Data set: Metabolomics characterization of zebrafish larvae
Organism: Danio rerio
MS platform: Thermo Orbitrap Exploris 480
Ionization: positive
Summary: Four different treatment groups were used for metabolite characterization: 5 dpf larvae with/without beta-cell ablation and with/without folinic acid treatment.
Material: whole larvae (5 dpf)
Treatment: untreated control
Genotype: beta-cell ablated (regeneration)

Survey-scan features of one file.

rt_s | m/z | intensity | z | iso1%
137 | 344.207 | 9.4e4 | - | -
137 | 571.271 | 9.1e4 | - | -
137 | 239.201 | 7.8e4 | - | -
137 | 213.164 | 7.2e4 | - | -
137 | 247.167 | 6.4e4 | - | -
137 | 285.206 | 3.4e5 | 1 | 20
137 | 390.195 | 2.5e5 | - | -
137 | 269.086 | 2.4e5 | - | -
137 | 279.196 | 2.3e5 | - | -
137 | 258.170 | 2.2e5 | - | -
137 | 473.266 | 2.0e5 | 1 | 34
137 | 236.128 | 1.7e5 | - | -
137 | 174.128 | 1.7e5 | - | -
137 | 452.374 | 1.6e5 | - | -
137 | 286.201 | 1.5e5 | - | -
137 | 323.185 | 1.5e5 | - | -
137 | 193.101 | 1.4e5 | - | -
137 | 255.195 | 1.4e5 | - | -
137 | 427.353 | 1.4e5 | - | -
137 | 201.033 | 1.3e5 | - | -
137 | 232.170 | 1.1e5 | - | -
137 | 161.096 | 9.5e4 | - | -
137 | 337.199 | 9.2e4 | - | -
137 | 640.442 | 9.1e4 | - | -
137 | 294.137 | 9.1e4 | - | -
137 | 398.290 | 8.5e4 | - | -
137 | 369.183 | 8.4e4 | - | -
137 | 225.112 | 8.0e4 | - | -
137 | 323.258 | 6.7e4 | - | -
137 | 382.318 | 6.5e4 | - | -
138 | 294.206 | 3.3e5 | 1 | 22
138 | 389.112 | 2.8e5 | 1 | 30
138 | 288.217 | 2.5e5 | - | -
138 | 257.057 | 2.5e5 | - | -
138 | 269.175 | 2.5e5 | - | -
138 | 432.237 | 2.3e5 | 1 | 31
138 | 274.084 | 2.0e5 | - | -
138 | 299.185 | 2.0e5 | - | -
138 | 366.249 | 1.5e5 | - | -
138 | 222.103 | 1.3e5 | - | -
